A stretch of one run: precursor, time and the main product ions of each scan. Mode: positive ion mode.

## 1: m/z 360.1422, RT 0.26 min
Product m/z;RelativeIntensity
81.0028;64
84.9981;999
91.0093;53
96.9998;364
99.0160;114
109.0011;254
115.0125;93
127.0140;595
145.0265;667
163.0392;164

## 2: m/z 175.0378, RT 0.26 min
Product m/z;RelativeIntensity
71.0278;342
82.0332;89
86.0289;285
87.0141;658
114.0649;89
117.0279;108
118.0606;999
128.0457;93
158.1072;84
175.0364;87

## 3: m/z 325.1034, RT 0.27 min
Product m/z;RelativeIntensity
84.9979;580
96.9994;206
109.0031;70
115.0119;100
118.0604;128
127.0135;309
145.0263;231
172.0312;72
175.0381;999
235.0500;86

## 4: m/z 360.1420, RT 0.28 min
Product m/z;RelativeIntensity
84.9979;999
86.0022;58
96.9999;407
99.0149;61
109.0013;194
115.0122;103
127.0144;590
128.0172;60
145.0266;725
163.0387;152

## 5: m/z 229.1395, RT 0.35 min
Product m/z;RelativeIntensity
70.0322;154
84.0497;77
96.0519;73
100.0466;37
114.0283;135
114.0644;45
124.0504;97
142.0630;999
143.0660;38
229.1387;935

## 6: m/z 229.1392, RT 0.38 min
Product m/z;RelativeIntensity
70.0325;135
84.0500;69
96.0528;76
114.0288;140
124.0506;92
126.0667;43
142.0628;999
143.0654;139
170.0621;46
229.1391;890

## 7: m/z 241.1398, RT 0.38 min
Product m/z;RelativeIntensity
84.0505;69
117.0441;15
120.0542;16
128.0811;39
144.0792;20
158.0605;16
168.0810;30
196.0783;137
213.1429;23
241.1400;999

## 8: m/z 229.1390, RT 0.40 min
Product m/z;RelativeIntensity
70.0324;176
94.0359;23
96.0532;43
114.0286;99
114.0644;37
124.0512;62
126.0654;31
142.0631;999
143.0654;80
229.1394;730

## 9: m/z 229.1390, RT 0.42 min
Product m/z;RelativeIntensity
70.0324;164
96.0523;97
114.0284;96
114.0650;76
116.0445;46
126.0669;41
138.9835;39
142.0630;999
143.0654;74
229.1391;933

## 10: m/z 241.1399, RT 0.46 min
Product m/z;RelativeIntensity
70.0310;28
84.0489;79
101.0312;21
127.0253;20
128.0833;52
149.0583;21
158.0588;20
168.0788;39
196.0782;135
241.1402;999

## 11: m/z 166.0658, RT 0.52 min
Product m/z;RelativeIntensity
77.0067;69
79.0229;77
84.9299;37
91.0246;147
93.0413;78
95.0192;41
103.0264;832
104.0298;75
120.0549;999
121.0571;79

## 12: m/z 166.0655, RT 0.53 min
Product m/z;RelativeIntensity
79.0229;61
84.9280;32
91.0245;82
93.0416;52
95.0214;32
103.0264;928
104.0304;36
107.0207;35
120.0549;999
121.0588;101

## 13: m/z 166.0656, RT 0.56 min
Product m/z;RelativeIntensity
77.0069;57
79.0224;55
91.0256;117
93.0412;81
103.0259;999
104.0302;77
107.0222;30
119.0459;30
120.0547;826
121.0582;90

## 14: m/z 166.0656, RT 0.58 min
Product m/z;RelativeIntensity
79.0241;64
84.9294;38
91.0241;94
93.0410;134
103.0261;891
104.0298;71
105.0173;42
107.0202;44
120.0551;999
121.0581;80

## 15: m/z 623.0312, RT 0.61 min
Product m/z;RelativeIntensity
331.9442;124
393.9643;234
413.9701;142
415.9676;123
455.9826;204
475.9897;232
477.9853;350
540.0037;973
558.0142;306
623.0310;999

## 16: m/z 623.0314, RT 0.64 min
Product m/z;RelativeIntensity
331.9445;143
393.9645;223
413.9706;164
415.9673;153
455.9822;195
475.9898;262
477.9849;371
540.0038;993
558.0156;337
623.0316;999

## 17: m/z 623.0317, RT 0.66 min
Product m/z;RelativeIntensity
331.9443;126
393.9635;229
413.9709;130
415.9661;143
455.9832;168
475.9897;226
477.9852;373
540.0042;945
558.0153;303
623.0314;999

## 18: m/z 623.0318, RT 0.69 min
Product m/z;RelativeIntensity
331.9443;133
393.9633;228
413.9713;148
415.9648;142
455.9824;181
475.9900;209
477.9857;368
540.0034;922
558.0151;321
623.0314;999

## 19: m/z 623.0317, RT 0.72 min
Product m/z;RelativeIntensity
331.9446;133
393.9644;246
413.9711;159
415.9658;148
455.9829;188
475.9902;230
477.9857;380
540.0041;956
558.0151;317
623.0318;999

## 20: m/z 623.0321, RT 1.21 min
Product m/z;RelativeIntensity
331.9455;118
393.9642;218
413.9718;148
415.9669;125
455.9825;185
475.9914;211
477.9850;361
540.0041;896
558.0153;310
623.0314;999

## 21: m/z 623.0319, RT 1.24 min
Product m/z;RelativeIntensity
331.9450;117
393.9642;220
413.9699;148
415.9669;133
455.9833;185
475.9886;224
477.9855;407
540.0040;944
558.0157;353
623.0309;999

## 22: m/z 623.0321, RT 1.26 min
Product m/z;RelativeIntensity
331.9445;121
393.9638;231
413.9696;148
415.9658;130
455.9828;186
475.9895;210
477.9856;353
540.0039;961
558.0159;328
623.0312;999

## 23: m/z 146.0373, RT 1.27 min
Product m/z;RelativeIntensity
65.0045;9
77.0054;14
91.0246;129
95.0185;10
104.0210;22
105.0155;23
117.0308;128
118.0389;106
128.0244;60
146.0373;999

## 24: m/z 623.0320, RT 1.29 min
Product m/z;RelativeIntensity
331.9449;96
393.9635;191
413.9717;142
415.9660;114
455.9824;184
475.9902;204
477.9854;358
540.0040;871
558.0153;289
623.0316;999

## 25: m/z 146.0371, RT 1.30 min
Product m/z;RelativeIntensity
77.0067;47
81.0024;16
91.0244;107
104.0221;67
105.0181;15
117.0310;104
118.0390;89
128.0247;68
129.0262;26
146.0375;999

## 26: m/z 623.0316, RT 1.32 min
Product m/z;RelativeIntensity
331.9434;120
393.9640;214
413.9715;132
415.9662;127
455.9818;198
475.9891;216
477.9851;353
540.0041;999
558.0156;336
623.0316;972

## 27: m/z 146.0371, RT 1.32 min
Product m/z;RelativeIntensity
77.0071;36
91.0242;120
92.0276;16
95.0196;15
104.0232;32
117.0302;75
118.0392;75
128.0244;109
129.0259;17
146.0374;999

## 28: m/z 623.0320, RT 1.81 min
Product m/z;RelativeIntensity
331.9439;116
393.9638;208
413.9702;138
415.9671;136
455.9830;200
475.9911;233
477.9860;402
540.0045;958
558.0159;312
623.0325;999

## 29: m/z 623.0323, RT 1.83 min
Product m/z;RelativeIntensity
331.9437;122
393.9633;250
413.9708;179
415.9666;151
455.9833;201
475.9905;252
477.9856;378
540.0045;999
558.0151;298
623.0317;959

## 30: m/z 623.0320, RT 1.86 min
Product m/z;RelativeIntensity
331.9450;126
393.9657;235
413.9707;158
415.9669;135
455.9829;205
475.9902;201
477.9858;360
540.0048;981
558.0154;319
623.0320;999

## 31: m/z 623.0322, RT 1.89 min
Product m/z;RelativeIntensity
393.9641;241
413.9723;146
415.9664;129
455.9833;188
475.9904;225
477.9863;359
540.0040;968
541.0067;123
558.0161;322
623.0317;999

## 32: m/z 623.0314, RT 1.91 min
Product m/z;RelativeIntensity
331.9447;115
393.9642;196
413.9708;133
415.9667;115
455.9834;183
475.9892;199
477.9865;360
540.0043;966
558.0142;307
623.0315;999

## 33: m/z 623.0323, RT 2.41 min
Product m/z;RelativeIntensity
331.9450;128
393.9638;220
413.9699;148
415.9669;112
455.9833;180
475.9905;210
477.9857;361
540.0036;880
558.0147;301
623.0320;999

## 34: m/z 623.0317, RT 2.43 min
Product m/z;RelativeIntensity
331.9434;113
393.9644;245
413.9715;152
415.9676;131
455.9837;225
475.9896;236
477.9860;368
540.0041;999
558.0159;330
623.0320;981

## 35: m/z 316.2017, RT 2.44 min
Product m/z;RelativeIntensity
81.0380;114
84.0505;94
95.0202;74
102.0631;999
103.0666;51
111.0540;47
115.0145;110
123.0915;418
128.0825;74
316.2013;134

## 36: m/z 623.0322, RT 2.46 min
Product m/z;RelativeIntensity
331.9437;133
393.9637;226
413.9703;138
415.9675;132
455.9832;178
475.9900;227
477.9857;401
540.0037;999
558.0153;316
623.0322;993

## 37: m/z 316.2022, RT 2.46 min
Product m/z;RelativeIntensity
81.0382;105
84.0502;107
95.0587;85
102.0634;999
115.0104;77
119.0583;76
123.0911;337
128.0845;88
135.0569;74
316.2034;184

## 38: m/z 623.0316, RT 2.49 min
Product m/z;RelativeIntensity
331.9444;133
393.9638;222
413.9705;119
415.9662;150
455.9840;175
475.9899;230
477.9851;333
540.0038;928
558.0143;311
623.0319;999

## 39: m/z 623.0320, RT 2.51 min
Product m/z;RelativeIntensity
331.9441;125
393.9639;227
413.9709;148
415.9663;129
455.9825;184
475.9901;199
477.9849;378
540.0038;913
558.0156;309
623.0313;999

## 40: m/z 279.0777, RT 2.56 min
Product m/z;RelativeIntensity
92.0196;245
108.0171;603
122.0448;78
124.0615;999
125.0655;72
155.9893;563
186.0138;327
204.0262;602
213.0965;209
279.0773;134

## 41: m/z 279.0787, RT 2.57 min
Product m/z;RelativeIntensity
92.0196;242
108.0171;599
122.0458;98
124.0616;999
125.0649;73
155.9897;469
186.0143;292
204.0257;574
213.0965;204
279.0779;130

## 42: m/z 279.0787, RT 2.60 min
Product m/z;RelativeIntensity
92.0201;272
108.0171;630
122.0458;98
124.0617;999
125.0642;62
155.9894;431
186.0142;268
204.0261;518
213.0968;184
279.0785;102

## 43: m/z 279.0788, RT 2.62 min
Product m/z;RelativeIntensity
92.0200;271
95.0314;65
108.0171;650
122.0458;92
124.0616;999
155.9895;430
186.0142;253
204.0260;481
213.0964;197
279.0783;99

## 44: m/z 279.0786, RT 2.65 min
Product m/z;RelativeIntensity
92.0202;231
108.0175;639
122.0453;77
124.0617;999
125.0641;62
155.9892;367
186.0144;245
204.0259;491
213.0960;183
279.0790;108

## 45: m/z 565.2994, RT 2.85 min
Product m/z;RelativeIntensity
231.1236;205
261.1002;286
279.1098;249
297.1230;201
307.1024;219
323.1374;223
511.2652;220
529.2754;210
547.2850;282
565.2974;999

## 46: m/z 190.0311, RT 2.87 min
Product m/z;RelativeIntensity
89.0086;84
90.0064;20
116.0229;533
117.0250;27
128.0250;150
132.0212;25
144.0214;601
172.0190;999
173.0218;128
190.0316;545

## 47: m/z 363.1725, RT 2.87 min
Product m/z;RelativeIntensity
135.0548;175
159.0592;166
201.0733;490
224.1035;170
225.1111;240
263.1270;221
281.1419;999
282.1471;172
299.1527;621
327.1486;280

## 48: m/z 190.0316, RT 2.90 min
Product m/z;RelativeIntensity
89.0091;77
91.0249;39
116.0227;441
117.0314;43
128.0243;149
132.0222;31
144.0213;583
172.0191;999
173.0227;69
190.0312;688

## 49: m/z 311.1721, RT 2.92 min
Product m/z;RelativeIntensity
95.0198;92
105.0414;79
107.0597;86
119.0590;137
120.0562;132
136.0508;99
143.0630;91
157.0803;155
309.1565;253
311.1732;999

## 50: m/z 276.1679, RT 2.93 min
Product m/z;RelativeIntensity
119.0610;78
138.1045;112
144.0217;249
166.1027;182
172.0902;124
182.1351;119
184.1150;392
198.1316;74
208.1164;122
274.1675;999

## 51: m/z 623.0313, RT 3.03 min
Product m/z;RelativeIntensity
331.9440;139
393.9646;234
413.9713;156
415.9666;131
455.9835;212
475.9907;236
477.9858;392
540.0041;952
558.0156;322
623.0309;999

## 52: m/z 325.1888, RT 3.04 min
Product m/z;RelativeIntensity
105.0403;59
121.0749;59
135.0555;62
145.0792;56
147.0942;67
171.0986;70
183.0963;60
252.1794;81
323.1371;130
325.1888;999

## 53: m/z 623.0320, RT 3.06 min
Product m/z;RelativeIntensity
331.9451;127
393.9644;252
413.9717;157
415.9668;147
455.9825;189
475.9901;243
477.9853;376
540.0042;992
558.0152;336
623.0319;999

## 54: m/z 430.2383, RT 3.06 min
Product m/z;RelativeIntensity
99.0153;68
102.0631;74
115.0126;148
123.0916;173
159.0438;346
160.0463;39
216.1065;999
217.1096;97
242.1231;61
430.2387;108

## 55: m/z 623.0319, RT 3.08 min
Product m/z;RelativeIntensity
331.9453;109
393.9642;215
413.9706;134
415.9662;145
455.9824;177
475.9890;231
477.9846;366
540.0034;908
558.0145;292
623.0316;999

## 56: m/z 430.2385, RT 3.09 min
Product m/z;RelativeIntensity
84.0515;77
102.0625;88
115.0114;122
123.0916;121
159.0445;375
216.1066;999
217.1092;169
242.1261;85
428.2315;86
430.2405;126

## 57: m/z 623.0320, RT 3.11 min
Product m/z;RelativeIntensity
331.9454;108
393.9637;222
413.9710;145
415.9676;130
455.9828;170
475.9897;195
477.9864;359
540.0044;932
558.0150;303
623.0316;999

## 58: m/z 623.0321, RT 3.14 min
Product m/z;RelativeIntensity
331.9453;99
393.9638;192
413.9720;124
415.9671;117
455.9837;188
475.9889;194
477.9854;343
540.0046;910
558.0161;320
623.0320;999

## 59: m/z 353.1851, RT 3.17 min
Product m/z;RelativeIntensity
105.0421;291
119.0598;267
143.0622;220
145.0773;277
201.1449;366
291.1493;266
291.1813;999
351.1688;515
351.2047;275
353.1844;923

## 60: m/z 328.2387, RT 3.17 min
Product m/z;RelativeIntensity
86.0660;453
95.0566;261
121.0751;279
133.0777;257
159.0594;378
252.1819;694
268.2147;351
270.1940;999
310.2284;229
328.2383;288

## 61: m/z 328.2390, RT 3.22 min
Product m/z;RelativeIntensity
86.0671;175
184.1143;234
250.2037;190
252.1823;905
253.1862;174
268.2141;488
270.1935;999
292.2153;386
310.2262;330
328.2401;199

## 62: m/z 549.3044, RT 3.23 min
Product m/z;RelativeIntensity
159.0948;200
171.0977;209
173.1118;424
189.1092;171
217.1075;279
245.1037;346
263.1143;176
495.2703;200
513.2831;210
549.3022;999

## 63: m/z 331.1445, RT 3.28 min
Product m/z;RelativeIntensity
173.0393;103
187.0567;523
209.0802;106
223.0965;106
224.1039;145
225.0755;111
225.1115;524
249.1136;121
267.1246;999
268.1287;166

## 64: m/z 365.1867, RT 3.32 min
Product m/z;RelativeIntensity
105.0419;214
107.0585;171
119.0603;183
120.0559;178
171.0958;251
197.1143;276
255.1607;183
283.1570;225
363.1689;367
365.1834;999

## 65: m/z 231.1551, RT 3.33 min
Product m/z;RelativeIntensity
85.0089;768
93.0399;190
95.0569;135
97.0360;286
128.1188;999
138.1032;147
143.0622;126
156.1171;636
171.1169;275
231.1527;97

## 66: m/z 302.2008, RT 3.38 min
Product m/z;RelativeIntensity
105.0418;16
145.0775;15
147.0934;16
198.1080;21
200.1246;84
201.1309;45
272.1526;18
287.1759;18
300.1847;122
302.2010;999

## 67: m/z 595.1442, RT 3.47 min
Product m/z;RelativeIntensity
119.0238;62
147.0213;999
148.0248;102
165.0336;37
184.0551;18
287.0438;348
288.0468;55
291.0741;77
309.0873;18
309.1929;31

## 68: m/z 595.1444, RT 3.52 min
Product m/z;RelativeIntensity
119.0232;75
147.0215;999
148.0251;146
165.0362;23
287.0431;736
288.0451;97
291.0747;30
557.3024;30
593.2891;35
593.3231;37

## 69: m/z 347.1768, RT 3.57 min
Product m/z;RelativeIntensity
159.0590;315
161.0386;267
171.0599;117
201.0732;999
202.0768;111
213.0737;169
219.0853;114
227.0907;314
283.1563;149
329.1649;251

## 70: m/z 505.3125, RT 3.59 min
Product m/z;RelativeIntensity
119.0596;275
133.0774;314
159.0948;368
173.1113;379
185.1140;339
219.1208;275
345.0889;999
487.3021;283
503.2955;540
505.3141;316

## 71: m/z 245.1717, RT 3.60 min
Product m/z;RelativeIntensity
82.0336;122
85.0095;635
93.0404;178
97.0366;112
107.0578;142
109.0738;125
142.1357;999
152.1219;173
170.1333;709
185.1354;504

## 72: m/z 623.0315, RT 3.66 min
Product m/z;RelativeIntensity
331.9454;98
393.9642;217
413.9715;133
415.9654;120
455.9835;168
475.9896;181
477.9854;352
540.0039;937
558.0156;290
623.0323;999

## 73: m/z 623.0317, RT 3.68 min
Product m/z;RelativeIntensity
331.9443;123
393.9647;237
413.9718;132
415.9664;148
455.9835;181
475.9893;220
477.9848;375
540.0045;999
558.0143;345
623.0317;976

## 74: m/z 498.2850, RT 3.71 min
Product m/z;RelativeIntensity
125.9971;999
147.0945;62
159.0955;136
161.1115;79
319.2313;110
337.2437;309
355.2553;224
356.2587;85
462.2627;87
480.2743;171

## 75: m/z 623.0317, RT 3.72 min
Product m/z;RelativeIntensity
393.9655;167
413.9730;136
415.9673;107
455.9832;181
475.9898;185
477.9851;353
540.0045;956
541.0085;99
558.0159;298
623.0322;999

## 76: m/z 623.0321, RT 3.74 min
Product m/z;RelativeIntensity
331.9442;127
393.9645;214
413.9709;145
415.9669;145
455.9836;170
475.9904;216
477.9857;361
540.0043;944
558.0163;268
623.0322;999

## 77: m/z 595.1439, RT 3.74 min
Product m/z;RelativeIntensity
96.9985;23
119.0226;26
147.0213;659
148.0242;82
165.0337;26
287.0434;999
288.0476;171
289.0489;22
592.3254;23
593.3317;59

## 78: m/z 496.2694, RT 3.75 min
Product m/z;RelativeIntensity
125.9972;999
133.0775;113
145.0793;109
159.0956;164
171.0967;118
185.1134;104
355.2546;117
493.2429;114
493.2804;101
496.2670;126

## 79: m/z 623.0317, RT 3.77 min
Product m/z;RelativeIntensity
331.9455;104
393.9644;220
413.9697;136
415.9661;119
455.9826;194
475.9897;216
477.9862;365
540.0042;999
558.0151;302
623.0317;977

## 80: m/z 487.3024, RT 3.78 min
Product m/z;RelativeIntensity
119.0602;572
121.0751;640
135.0924;598
145.0797;663
147.0944;608
159.0954;726
161.1113;720
471.3051;627
485.2864;927
487.2994;999

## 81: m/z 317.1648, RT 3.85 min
Product m/z;RelativeIntensity
147.0576;110
157.0432;115
171.0604;326
189.0722;999
195.0983;250
201.0733;160
209.1164;140
251.1651;187
269.1764;180
317.1648;168

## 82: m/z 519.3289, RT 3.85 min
Product m/z;RelativeIntensity
173.1122;173
187.1294;166
203.1252;176
215.1272;182
233.1373;215
455.3119;237
473.3201;182
517.2718;224
517.3110;215
519.3275;999

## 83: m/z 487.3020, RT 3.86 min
Product m/z;RelativeIntensity
119.0591;316
121.0754;368
133.0774;404
147.0943;351
159.0947;367
173.1129;366
185.1125;361
469.2919;385
485.2853;450
487.3016;999

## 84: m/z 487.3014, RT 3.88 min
Product m/z;RelativeIntensity
119.0599;705
121.0760;693
133.0773;984
159.0956;943
173.1132;791
175.1288;700
187.1286;660
469.2913;931
469.3257;648
485.2855;999

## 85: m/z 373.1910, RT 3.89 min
Product m/z;RelativeIntensity
105.0419;66
107.0564;60
131.0608;73
135.0549;76
145.0771;72
147.0910;64
157.0794;68
269.1821;57
371.1764;97
373.1907;999

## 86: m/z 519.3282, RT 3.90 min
Product m/z;RelativeIntensity
145.0785;380
147.9818;545
159.0947;344
173.1127;515
185.1120;384
187.1291;519
203.1244;339
499.3009;372
517.3137;725
519.3264;999

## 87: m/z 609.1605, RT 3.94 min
Product m/z;RelativeIntensity
91.0244;12
96.9997;19
119.0238;29
147.0214;564
148.0248;57
165.0332;34
301.0599;999
302.0629;183
303.0645;23
607.3070;16

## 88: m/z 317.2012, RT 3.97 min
Product m/z;RelativeIntensity
131.0618;245
157.0793;260
181.0825;266
195.0990;999
197.1141;236
209.1138;284
211.1306;242
213.1104;240
251.1651;677
269.1768;860

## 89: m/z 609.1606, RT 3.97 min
Product m/z;RelativeIntensity
119.0228;35
147.0213;543
148.0248;58
277.1675;158
301.0596;999
302.0629;185
303.0661;26
313.1703;128
331.1812;78
332.1829;34

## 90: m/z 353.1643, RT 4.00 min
Product m/z;RelativeIntensity
95.0559;135
121.0753;204
133.0770;172
145.0793;151
159.0953;131
173.1101;190
269.1780;135
287.1879;181
351.1761;135
353.1631;999

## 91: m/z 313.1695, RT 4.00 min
Product m/z;RelativeIntensity
145.0414;118
159.0590;999
160.0632;109
185.0769;306
195.0991;130
197.0777;122
211.0947;171
252.1379;132
269.1777;93
313.1679;322

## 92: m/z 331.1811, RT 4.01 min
Product m/z;RelativeIntensity
145.0417;154
159.0593;270
171.0602;188
188.0637;82
203.0890;999
204.0931;138
215.0902;146
267.1617;92
313.1702;133
331.1808;214

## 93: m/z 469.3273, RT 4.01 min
Product m/z;RelativeIntensity
119.0590;604
133.0770;720
145.0779;764
159.0957;984
173.1126;755
185.1133;835
187.1299;951
199.1304;636
201.1465;999
203.1252;582

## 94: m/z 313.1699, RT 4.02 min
Product m/z;RelativeIntensity
131.0613;222
145.0410;165
159.0580;797
185.0781;231
187.0560;999
197.0775;146
199.0566;161
203.0875;149
213.0737;246
313.1690;151

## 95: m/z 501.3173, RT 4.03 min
Product m/z;RelativeIntensity
159.0953;189
173.1122;227
175.1278;157
187.1287;223
203.1263;172
455.3112;164
483.3033;212
499.2692;162
499.3042;256
501.3171;999

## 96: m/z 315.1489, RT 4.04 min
Product m/z;RelativeIntensity
145.0423;37
157.0437;81
159.0589;53
171.0600;83
187.0566;999
188.0602;109
199.0569;155
203.0885;43
213.0738;213
315.1489;52

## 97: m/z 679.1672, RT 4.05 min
Product m/z;RelativeIntensity
109.0014;35
119.0235;36
147.0212;999
148.0246;109
187.0542;22
287.0443;197
288.0481;23
315.1465;30
361.1877;19
677.3411;39

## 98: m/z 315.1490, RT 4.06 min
Product m/z;RelativeIntensity
145.0420;46
157.0429;84
159.0591;46
171.0601;89
187.0565;999
188.0599;107
199.0574;165
213.0741;246
227.1269;42
315.1485;69

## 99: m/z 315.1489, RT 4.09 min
Product m/z;RelativeIntensity
157.0429;92
159.0586;59
171.0602;98
187.0566;999
188.0601;129
199.0577;167
213.0744;308
269.1408;61
300.0524;179
315.1496;118

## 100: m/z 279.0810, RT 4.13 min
Product m/z;RelativeIntensity
93.0392;17
154.0558;18
171.0158;30
173.0319;94
183.0171;32
201.0289;999
202.0327;96
219.0409;634
220.0437;72
279.0811;789

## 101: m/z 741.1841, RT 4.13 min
Product m/z;RelativeIntensity
91.0247;30
119.0222;61
147.0211;999
148.0250;101
165.0321;23
184.0533;133
287.0428;424
288.0468;69
403.2042;21
739.3960;45

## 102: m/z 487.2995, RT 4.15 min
Product m/z;RelativeIntensity
109.0737;628
121.0753;648
144.0430;975
159.0954;564
173.1118;610
175.1282;664
177.0711;999
187.1283;576
287.2107;743
340.2383;625

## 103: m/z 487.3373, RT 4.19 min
Product m/z;RelativeIntensity
119.0603;617
121.0744;445
145.0776;485
149.1101;466
159.0954;528
173.1120;507
175.1277;441
187.1283;679
485.3202;526
487.3376;999

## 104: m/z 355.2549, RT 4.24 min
Product m/z;RelativeIntensity
145.0778;288
147.0942;231
159.0953;361
161.1109;326
175.0924;250
175.1272;209
201.1456;273
319.2299;225
337.2451;320
355.2542;999

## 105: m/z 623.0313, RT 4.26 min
Product m/z;RelativeIntensity
331.9451;109
393.9636;187
413.9711;104
415.9662;106
455.9842;167
475.9908;193
477.9859;343
540.0043;850
558.0146;275
623.0322;999

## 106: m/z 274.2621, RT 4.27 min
Product m/z;RelativeIntensity
88.0450;106
102.0644;48
106.0594;78
131.0591;30
133.0779;24
145.0794;27
173.1126;21
256.2485;140
257.2534;23
274.2611;999

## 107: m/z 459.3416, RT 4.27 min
Product m/z;RelativeIntensity
95.0570;395
107.0583;468
109.0742;378
133.0771;374
137.1088;375
173.1125;353
185.1123;347
285.1713;353
439.3138;355
459.3430;999

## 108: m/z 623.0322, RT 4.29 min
Product m/z;RelativeIntensity
351.9514;86
393.9640;193
413.9712;141
415.9660;98
455.9829;157
475.9901;177
477.9850;333
540.0035;817
558.0146;250
623.0316;999

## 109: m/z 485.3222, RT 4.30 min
Product m/z;RelativeIntensity
145.0794;204
147.0940;220
159.0965;204
187.1285;371
189.1461;215
205.1413;236
233.1381;381
483.2678;288
483.2989;414
485.3212;999

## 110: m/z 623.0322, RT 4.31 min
Product m/z;RelativeIntensity
331.9447;104
393.9645;215
413.9692;118
415.9678;130
455.9847;189
475.9901;203
477.9854;328
540.0046;929
558.0149;267
623.0327;999

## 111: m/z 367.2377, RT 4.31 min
Product m/z;RelativeIntensity
95.0559;75
119.0592;72
135.0939;79
143.0617;99
149.0731;72
184.0509;70
197.1168;124
229.1482;65
365.2220;178
367.2372;999

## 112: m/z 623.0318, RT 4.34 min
Product m/z;RelativeIntensity
331.9441;110
393.9635;228
413.9711;141
415.9684;124
455.9833;177
475.9903;211
477.9861;336
540.0048;893
558.0154;323
623.0322;999

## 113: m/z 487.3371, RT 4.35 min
Product m/z;RelativeIntensity
135.0933;182
173.1130;161
175.1284;177
187.1289;229
189.1446;172
205.1403;186
233.1391;271
441.3336;259
485.3217;668
487.3373;999

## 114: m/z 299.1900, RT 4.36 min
Product m/z;RelativeIntensity
119.0606;44
131.0603;135
145.0782;999
146.0818;89
147.0941;61
169.0811;52
171.0957;44
197.1147;89
284.1653;55
299.1890;299

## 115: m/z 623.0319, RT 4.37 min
Product m/z;RelativeIntensity
331.9439;101
393.9628;194
413.9710;134
415.9661;105
455.9833;164
475.9905;191
477.9858;326
540.0043;875
558.0159;239
623.0320;999

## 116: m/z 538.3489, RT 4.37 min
Product m/z;RelativeIntensity
86.0663;25
104.0792;161
124.9742;39
184.0541;999
185.0575;62
270.0392;30
337.2636;26
502.3264;33
520.3380;186
521.3401;60

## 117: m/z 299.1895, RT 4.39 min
Product m/z;RelativeIntensity
119.0598;80
130.0531;54
131.0609;195
145.0782;999
146.0815;114
147.0934;76
169.0805;71
197.1142;91
284.1656;58
299.1892;266

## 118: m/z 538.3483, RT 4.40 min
Product m/z;RelativeIntensity
86.0655;30
104.0796;70
124.9747;27
184.0544;999
185.0575;54
270.0404;21
286.0372;15
520.3387;51
521.3384;21
536.3328;33

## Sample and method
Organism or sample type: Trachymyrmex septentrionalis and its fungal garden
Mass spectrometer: impact HD
Material: fungus garden
Latitude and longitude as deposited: 39.87 N, 74.53 W
Extract: dichloromethane:methanol 2:1
Project: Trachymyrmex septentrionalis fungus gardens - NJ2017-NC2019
